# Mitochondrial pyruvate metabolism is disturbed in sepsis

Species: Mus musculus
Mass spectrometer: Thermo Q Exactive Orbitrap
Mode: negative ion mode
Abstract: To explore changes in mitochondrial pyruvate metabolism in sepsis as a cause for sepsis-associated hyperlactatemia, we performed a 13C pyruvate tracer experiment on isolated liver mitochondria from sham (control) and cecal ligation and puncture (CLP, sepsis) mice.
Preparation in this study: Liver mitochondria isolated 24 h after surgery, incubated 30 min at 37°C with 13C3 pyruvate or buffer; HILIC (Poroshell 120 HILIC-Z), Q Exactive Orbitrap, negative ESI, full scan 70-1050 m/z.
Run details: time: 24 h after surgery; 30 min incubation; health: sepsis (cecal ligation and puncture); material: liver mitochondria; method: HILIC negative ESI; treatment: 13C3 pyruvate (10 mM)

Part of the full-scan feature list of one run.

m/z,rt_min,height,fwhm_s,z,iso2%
238.968,0.78,6.6e6,3,-,-
208.950,0.78,6.2e6,4,-,-
220.960,0.78,3.0e6,11,-,-
125.024,0.78,1.1e6,18,-,-
101.061,0.78,5.9e5,46,-,-
233.867,0.79,7.6e6,4,-,-
177.968,0.79,5.5e6,11,-,-
232.869,0.79,4.1e6,4,-,-
174.955,0.79,1.8e6,11,-,-
271.939,0.81,3.4e6,11,1,-
235.979,0.82,5.2e5,8,-,-
161.046,0.86,7.7e6,47,-,-
131.035,0.86,2.1e6,49,-,-
143.035,0.86,1.9e6,19,-,-
127.040,0.86,1.6e6,17,-,-
235.978,0.86,1.2e6,3,-,-
109.029,0.86,9.1e5,15,-,-
177.040,0.86,7.7e5,49,-,-
257.924,0.86,5.1e5,9,-,-
72.009,0.90,7.2e5,19,-,-
113.024,0.92,2.8e6,49,1,-
155.002,0.92,1.7e6,11,-,-
201.025,0.92,1.4e6,5,1,15
291.988,0.92,5.2e5,9,-,-
316.977,0.95,4.4e6,4,1,36
115.040,0.95,1.6e6,49,-,-
90.019,0.95,1.4e6,46,-,-
317.975,0.96,8.3e6,4,1,-
398.981,0.96,2.6e6,4,-,-
400.976,0.96,1.1e6,3,-,-
112.986,0.96,6.8e5,7,-,-
385.962,0.96,6.5e5,2,-,-
127.001,0.97,1.1e7,33,1,-
481.982,0.97,4.3e6,29,1,-
399.978,0.97,4.2e6,4,1,-
101.024,0.97,3.7e6,48,-,-
480.984,0.97,1.7e6,5,-,-
122.025,0.97,1.4e6,47,-,-
563.986,0.97,1.3e6,5,1,-
141.014,0.97,1.1e6,2,-,-
237.005,0.97,9.7e5,7,-,-
297.025,0.97,7.9e5,7,-,-
562.988,0.97,7.8e5,5,-,-
467.967,0.97,6.8e5,3,-,-
482.980,0.97,5.8e5,5,-,-
644.991,0.97,5.5e5,5,-,-
147.020,0.97,5.4e5,51,-,-
116.972,0.97,5.2e5,5,-,-
209.004,0.98,2.2e6,31,-,-
645.989,0.98,7.5e5,5,1,-
727.991,0.99,4.8e5,6,1,-
291.006,1.00,5.1e6,31,1,-
141.014,1.00,1.2e6,2,-,-
538.020,1.00,4.7e5,12,-,-
155.033,1.00,4.6e5,14,-,-
373.009,1.01,4.9e6,26,1,-
305.014,1.01,4.8e5,3,-,-
947.027,1.01,4.9e5,11,-,-
455.013,1.03,3.4e6,15,1,4
619.020,1.03,2.2e6,12,1,-
783.024,1.03,1.0e6,11,1,-
1044.047,1.03,4.8e5,8,-,-
142.020,1.04,9.2e6,32,1,-
537.016,1.04,2.8e6,13,-,-
127.997,1.04,1.4e6,26,-,-
169.048,1.04,8.1e5,24,-,-
674.036,1.04,7.8e5,7,-,-
797.541,1.04,7.5e5,7,-,-
865.026,1.04,6.7e5,11,1,-
212.075,1.05,1.5e7,7,-,-
797.040,1.05,1.1e7,9,1,-
879.041,1.05,6.1e6,9,-,-
961.042,1.05,3.7e6,9,1,7
764.025,1.05,6.1e5,6,-,-
715.539,1.05,4.9e5,7,-,-
567.007,1.06,4.1e6,9,1,8
283.027,1.06,1.7e6,19,1,17
756.038,1.06,1.0e6,7,2,-
99.009,1.06,1.0e6,3,-,-
70.340,1.06,8.9e5,9,-,-
977.016,1.06,7.8e5,8,1,-
920.543,1.06,7.1e5,8,-,-
879.543,1.06,5.9e5,6,1,-
320.995,1.07,2.9e6,27,-,-
731.011,1.07,2.9e6,9,1,7
701.022,1.07,2.2e6,12,-,-
895.015,1.07,1.5e6,8,1,-
365.030,1.07,1.4e6,13,1,15
920.042,1.07,1.4e6,7,-,-
79.451,1.07,8.3e5,9,-,-
846.027,1.07,8.0e5,6,1,-
838.542,1.07,7.1e5,9,-,-
1002.043,1.07,6.0e5,8,2,-
225.024,1.07,5.3e5,28,-,-
402.999,1.08,4.6e6,11,1,7
485.003,1.08,4.4e6,10,1,7
649.009,1.08,3.7e6,8,1,6
813.013,1.08,2.5e6,8,1,9
447.034,1.08,1.8e6,9,1,13
838.040,1.08,1.7e6,7,1,-
